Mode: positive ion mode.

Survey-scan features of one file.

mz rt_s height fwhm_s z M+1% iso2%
577.138 281 3.8e1 11 - - -
609.164 281 3.3e1 4 1 37 -
789.178 281 2.1e1 3 - - -
788.200 281 4.7e1 3 - - -
577.149 281 4.7e1 5 - - -
305.975 281 1.8e1 3 - - -
540.225 282 3.0e1 3 - - -
148.048 282 2.8e1 4 - - -
165.054 282 4.8e1 3 - - -
145.928 282 1.5e1 5 - - -
557.138 284 2.5e1 3 - - -
112.015 284 2.2e1 5 - - -
141.958 285 3.7e1 2 - - -
100.504 285 1.2e1 12 - - -
115.958 286 1.4e1 11 - - -
626.179 286 1.1e1 4 - - -
316.026 286 1.2e1 5 - - -
479.109 287 2.3e1 5 - - -
169.971 287 1.2e1 7 - - -
186.948 287 3.9e1 12 - - -
111.980 288 2.1e1 9 - - -
110.015 289 1.8e1 18 - - -
141.956 290 4.2e1 8 - - -
112.010 290 1.5e1 6 - - -
854.110 291 6.7e1 3 - - -
857.126 291 2.8e1 4 - - -
817.193 291 1.9e1 4 - - -
177.053 292 7.6e1 4 - - -
805.212 292 5.3e1 4 - - -
799.157 292 2.7e1 3 - - -
771.837 292 2.6e1 3 - - -
1572.405 292 2.0e1 3 - - -
764.171 292 1.5e1 5 - - -
1595.298 292 3.5e1 3 - - -
782.648 292 1.9e1 4 - - -
649.074 293 3.4e1 4 - - -
1541.387 293 3.4e1 3 - - -
797.637 293 3.1e1 4 - - -
648.058 293 3.6e1 3 - - -
785.176 293 2.5e1 3 - - -
824.606 293 2.1e1 3 - - -
413.060 294 3.6e1 3 - - -
625.166 294 2.6e1 5 - - -
145.931 294 1.5e1 9 - - -
114.968 295 1.4e1 4 - - -
301.064 295 3.6e1 3 - - -
115.957 296 2.0e1 5 - - -
463.110 296 2.5e1 3 - - -
111.978 296 1.9e1 14 - - -
156.972 297 1.4e1 5 - - -
157.994 297 1.5e1 5 - - -
595.148 298 4.9e1 5 - - -
581.132 298 1.5e1 4 - - -
100.506 298 1.2e1 5 - - -
355.101 299 3.4e1 4 - - -
182.186 299 4.2e1 5 - - -
347.069 299 4.2e1 3 - - -
596.168 299 1.7e1 5 - - -
671.174 300 5.9e1 6 - - -
186.954 300 3.5e1 7 - - -
510.217 301 5.0e1 3 - - -
141.957 302 4.5e1 31 - - -
802.187 302 1.4e1 6 - - -
128.949 302 6.1e1 62 1 10 -
701.161 303 1.7e1 4 - - -
655.162 303 5.3e1 3 - - -
110.015 304 2.0e1 7 - - -
112.955 304 1.7e1 3 - - -
171.983 304 1.4e1 3 - - -
594.248 306 2.7e1 4 - - -
115.964 307 1.9e1 5 - - -
595.152 308 5.1e1 8 - - -
351.067 308 4.3e1 6 - - -
111.980 308 2.3e1 4 - - -
154.981 310 1.4e1 6 - - -
799.142 311 3.1e1 3 - - -
149.948 311 1.1e1 5 - - -
112.956 312 1.4e1 6 - - -
114.968 313 1.1e1 4 - - -
159.965 313 1.1e1 5 - - -
433.106 313 2.1e1 5 - - -
357.132 314 2.4e1 4 - - -
115.962 314 1.6e1 10 - - -
209.142 314 3.2e1 2 - - -
401.142 315 1.4e1 4 - - -
143.956 315 1.7e1 3 - - -
588.062 318 6.8e1 5 1 41 28
829.161 318 5.7e1 5 - - -
330.052 318 1.2e1 2 - - -
331.070 319 7.4e1 5 - - -
633.077 319 2.6e1 4 - - -
689.200 319 1.5e1 4 - - -
999.186 319 1.3e1 3 - - -
830.156 319 2.5e1 3 - - -
112.953 320 1.7e1 4 - - -
169.974 320 1.4e1 7 - - -
507.100 320 3.4e1 4 - - -
157.998 321 1.5e1 7 - - -
156.965 321 1.1e1 6 - - -
186.954 322 4.3e1 16 - - -
195.134 322 2.9e1 3 - - -
191.141 322 2.5e1 5 - - -
110.013 322 1.7e1 7 - - -
100.502 322 1.3e1 3 - - -
186.950 325 3.9e1 4 - - -
100.507 325 1.3e1 10 - - -
449.089 325 1.2e1 5 - - -
111.982 326 2.1e1 15 - - -
169.972 327 2.0e1 6 - - -
719.202 328 6.2e1 3 - - -
159.958 328 1.5e1 5 - - -
117.934 328 1.2e1 5 - - -
659.180 328 6.9e1 3 - - -
491.109 328 2.1e1 3 - - -
154.988 328 1.2e1 4 - - -
130.963 330 7.0e1 58 - - -
833.206 331 3.9e1 4 - - -
775.182 331 1.2e1 7 - - -
745.190 332 6.6e1 4 - - -
760.181 332 3.6e1 4 - - -
112.955 332 1.5e1 8 - - -
790.116 332 2.0e1 3 - - -
788.082 332 1.1e1 3 - - -
756.249 333 1.7e1 4 - - -
671.167 333 2.2e1 4 - - -
801.193 335 3.0e1 3 - - -
110.015 335 1.9e1 12 - - -
595.273 335 1.7e1 3 - - -
145.927 336 1.4e1 7 - - -
186.952 337 4.5e1 9 - - -
128.949 338 5.8e1 26 - - -
156.967 338 1.2e1 4 - - -
114.966 340 1.3e1 10 - - -
771.218 340 3.2e1 5 - - -
145.922 340 1.1e1 4 - - -
567.153 341 5.4e1 3 - - -
115.961 341 1.9e1 7 - - -
100.505 341 1.3e1 3 - - -
568.169 342 2.6e1 5 - - -
405.103 342 2.0e1 4 - - -
110.013 342 1.6e1 4 - - -
742.142 342 1.2e1 4 - - -
711.174 343 3.2e1 4 - - -
771.189 345 5.1e1 4 - - -
141.954 345 4.4e1 6 - - -
773.234 345 1.9e1 4 - - -
159.964 345 1.7e1 4 - - -
111.981 345 2.2e1 11 - - -
128.946 346 7.5e1 7 - - -
145.928 346 2.0e1 4 - - -
184.976 347 1.4e1 5 - - -
158.002 347 1.3e1 4 - - -
112.012 349 3.3e1 27 - - -
114.965 349 1.2e1 6 - - -
580.107 349 2.7e1 4 - - -
156.965 350 1.3e1 3 - - -
140.993 350 1.2e1 4 - - -
558.153 350 6.3e1 2 - - -
169.975 351 1.4e1 5 - - -
493.109 351 1.1e1 4 - - -
112.955 351 1.4e1 2 - - -
141.958 352 6.0e1 6 - - -
100.504 353 1.8e1 4 - - -
171.992 353 1.3e1 4 - - -
186.955 354 4.3e1 10 - - -
159.962 354 2.1e1 9 - - -
411.029 354 1.3e1 4 - - -
139.033 354 4.4e1 3 - - -
237.947 355 4.7e1 5 - - -
329.975 355 2.2e1 4 - - -
121.025 355 1.8e1 6 - - -
689.194 355 1.4e1 5 - - -
121.032 356 1.5e1 5 - - -
111.983 357 2.8e1 5 - - -
110.015 357 1.9e1 10 - - -
112.012 358 2.6e1 5 - - -
169.978 358 1.6e1 4 - - -
100.504 358 1.2e1 7 - - -
113.961 358 6.7e1 20 - - -
112.957 359 2.1e1 5 - - -
745.184 359 1.7e1 2 - - -
171.987 359 1.3e1 5 - - -
115.964 361 2.0e1 3 - - -
111.980 362 2.6e1 22 - - -
699.180 362 6.5e1 4 - - -
154.992 362 1.6e1 8 - - -
186.953 363 6.5e1 7 - - -
241.882 363 1.2e1 5 - - -
156.957 364 1.1e1 5 - - -
659.182 364 5.5e1 5 - - -
775.192 364 2.5e1 5 - - -
128.949 365 6.7e1 29 - - -
114.969 365 1.8e1 3 - - -
111.017 367 6.0e1 10 - - -
331.078 367 2.3e1 4 - - -
139.983 367 1.2e1 13 - - -
100.507 368 1.4e1 10 - - -
130.964 371 7.3e1 32 - - -
157.999 373 1.4e1 5 - - -
112.954 373 2.1e1 14 - - -
100.508 373 1.4e1 3 - - -
159.963 374 1.7e1 10 - - -
557.149 374 4.6e1 4 - - -
112.014 374 3.0e1 19 - - -
128.952 375 5.8e1 9 - - -
169.971 375 1.8e1 8 - - -
111.519 376 1.1e1 4 - - -
689.192 377 6.2e1 4 - - -
141.958 377 4.3e1 8 - - -
182.966 377 1.5e1 6 - - -
509.136 378 1.6e1 4 - - -
430.118 379 5.8e1 5 - - -
154.982 379 2.3e1 2 - - -
481.294 379 2.6e1 4 - - -
301.241 379 1.7e1 6 - - -
171.987 379 1.4e1 8 - - -
179.138 380 2.2e1 4 - - -
442.252 382 1.6e1 5 - - -
447.212 382 1.5e1 4 - - -
112.957 383 2.1e1 5 - - -
110.013 383 1.8e1 4 - - -
418.067 383 1.3e1 3 - - -
802.193 384 6.4e1 5 - - -
255.206 384 3.4e1 5 - - -
764.227 384 3.1e1 4 - - -
600.337 385 1.8e1 4 - - -
778.206 386 2.4e1 4 - - -
145.927 386 1.4e1 5 - - -
112.011 387 3.6e1 18 - - -
171.994 388 1.8e1 3 - - -
258.880 388 1.7e1 3 - - -
157.998 388 1.5e1 10 - - -
419.087 389 4.0e1 5 - - -
141.958 390 5.3e1 15 - - -
111.979 390 2.3e1 13 - - -
115.962 391 2.3e1 7 - - -
171.986 391 1.8e1 6 - - -
128.947 391 6.6e1 14 - - -
186.951 391 5.2e1 10 - - -
156.968 393 1.6e1 3 - - -
112.957 394 2.0e1 13 - - -
154.990 395 1.4e1 6 - - -
182.977 396 2.0e1 3 - - -
169.970 397 1.6e1 5 - - -
549.296 398 3.1e1 6 - - -
115.961 399 2.1e1 8 - - -
100.509 399 1.5e1 5 - - -
154.971 399 1.3e1 5 - - -
169.974 399 2.4e1 6 - - -
139.982 399 2.0e1 13 - - -
114.967 400 1.9e1 12 - - -
171.991 400 1.4e1 3 - - -
128.948 401 6.8e1 24 - - -
159.960 403 2.2e1 13 - - -
141.956 404 5.2e1 13 - - -
139.987 405 1.8e1 4 - - -
186.954 405 5.6e1 12 - - -
112.013 406 3.6e1 26 - - -
112.955 406 2.2e1 5 - - -
143.956 407 1.9e1 4 - - -
171.988 407 1.8e1 6 - - -
156.966 407 1.7e1 13 - - -
169.971 408 2.2e1 9 - - -
114.970 412 1.5e1 6 - - -
111.518 413 1.5e1 13 - - -
111.981 414 3.1e1 25 - - -
110.016 414 2.2e1 6 - - -
145.930 414 1.7e1 12 - - -
113.962 415 6.9e1 40 - - -
115.963 415 2.0e1 6 - - -
112.949 415 1.6e1 7 - - -
184.979 416 1.4e1 4 - - -
110.013 417 2.1e1 5 - - -
169.971 417 2.1e1 7 - - -
139.987 417 1.9e1 4 - - -
141.958 418 5.1e1 11 - - -
159.963 418 1.9e1 7 - - -
182.971 419 1.9e1 3 - - -
114.967 419 1.7e1 21 - - -
139.980 419 1.7e1 4 - - -
184.973 419 1.2e1 6 - - -
599.296 420 5.6e1 5 1 36 -
497.132 420 3.9e1 5 - - -
126.954 420 1.3e1 6 - - -
498.129 421 1.6e1 4 - - -
156.963 421 1.3e1 8 - - -
115.965 422 2.6e1 4 - - -
102.009 422 1.3e1 4 - - -
143.953 423 1.6e1 6 - - -
141.953 423 5.1e1 5 - - -
112.513 424 1.1e1 6 - - -
111.979 424 2.5e1 3 - - -
139.988 425 1.8e1 8 - - -
145.930 425 1.5e1 5 - - -
241.877 425 1.3e1 3 - - -
549.120 425 1.9e1 4 - - -
186.951 427 6.2e1 28 - - -
112.956 427 1.9e1 8 - - -
115.961 428 1.9e1 16 - - -
159.112 428 1.6e1 5 - - -
301.067 428 1.6e1 6 - - -
143.957 428 1.3e1 15 - - -
711.359 429 5.8e1 4 - - -
383.146 429 4.9e1 3 - - -
266.056 429 4.7e1 6 - - -
360.267 429 3.7e1 4 - - -
257.186 429 2.7e1 4 - - -
352.213 429 7.1e1 6 - - -
149.127 429 3.8e1 7 - - -
213.142 430 1.9e1 3 - - -
367.181 430 1.3e1 3 - - -
150.131 430 1.1e1 4 - - -
135.114 430 1.4e1 8 - - -
111.518 431 1.4e1 4 - - -
497.133 432 5.0e1 5 - - -
169.976 432 2.1e1 5 - - -
159.961 433 1.6e1 5 - - -
169.970 434 1.4e1 3 - - -
661.264 434 1.2e1 4 - - -
139.987 436 1.6e1 5 - - -
115.962 437 2.4e1 10 - - -
186.952 438 4.9e1 6 - - -
154.985 439 1.7e1 10 - - -
156.962 439 1.4e1 12 - - -
128.948 440 7.2e1 29 - - -
528.139 440 2.6e1 3 - - -
145.930 440 2.1e1 25 - - -
159.960 440 1.6e1 6 - - -
114.969 440 1.3e1 4 - - -
111.981 441 2.9e1 18 - - -
141.954 441 5.6e1 15 - - -
169.974 442 1.6e1 11 - - -
112.958 443 1.8e1 9 - - -
258.880 443 1.5e1 5 - - -
401.172 443 1.2e1 4 - - -
111.977 443 2.7e1 11 - - -
186.953 446 5.5e1 3 - - -
149.945 446 1.2e1 3 - - -
111.516 446 1.4e1 11 - - -
112.958 448 1.9e1 8 - - -
111.514 449 1.1e1 4 - - -
154.987 449 2.1e1 3 - - -
139.986 449 1.7e1 8 - - -
165.123 451 3.9e1 7 - - -
111.980 451 2.9e1 10 - - -
323.075 451 2.3e1 7 - - -
171.989 452 1.7e1 8 - - -
114.965 452 1.7e1 8 - - -
184.974 453 1.8e1 3 - - -
241.884 453 1.6e1 3 - - -
366.141 454 6.9e1 7 - - -
389.164 454 2.4e1 4 - - -
354.229 454 6.9e1 5 - - -
149.126 454 4.7e1 3 - - -
253.066 454 1.1e1 7 - - -
385.158 455 6.0e1 4 - - -
717.398 455 3.2e1 5 - - -
177.124 455 3.1e1 4 - - -
213.144 455 3.1e1 5 - - -
481.301 455 1.6e1 4 - - -
363.284 455 1.5e1 4 - - -
135.114 455 2.0e1 4 - - -
147.114 455 2.0e1 3 - - -
115.963 456 2.3e1 11 - - -
348.261 456 1.6e1 4 - - -
367.144 456 2.7e1 3 - - -
111.518 456 1.4e1 4 - - -
177.123 459 1.9e1 3 - - -
154.985 459 1.9e1 10 - - -
159.966 459 1.3e1 7 - - -
599.310 460 5.2e1 3 - - -
600.298 460 2.0e1 3 - - -
601.304 460 1.9e1 3 - - -
133.099 460 2.6e1 7 - - -
198.155 460 1.5e1 4 - - -
269.078 461 7.6e1 7 1 19 -
169.976 461 1.8e1 4 - - -
105.067 461 1.5e1 5 - - -
137.129 461 2.2e1 6 - - -
310.085 464 1.3e1 7 - - -
143.957 464 1.5e1 7 - - -
145.926 465 1.7e1 7 - - -
117.960 465 1.2e1 4 - - -
112.955 466 2.2e1 7 - - -
100.506 467 2.2e1 14 - - -
141.957 467 5.9e1 32 - - -
169.971 467 1.8e1 9 - - -
158.000 467 1.3e1 5 - - -
169.979 468 1.6e1 5 - - -
115.963 469 2.1e1 22 - - -
171.992 469 2.0e1 8 - - -
111.516 470 1.6e1 8 - - -
149.948 471 1.1e1 5 - - -
111.978 472 2.3e1 3 - - -
113.960 473 6.7e1 9 - - -
682.254 474 1.6e1 5 - - -
257.219 474 5.0e1 3 - - -
531.284 475 4.8e1 4 - - -
607.289 475 7.0e1 3 1 35 13
111.983 475 3.3e1 7 - - -
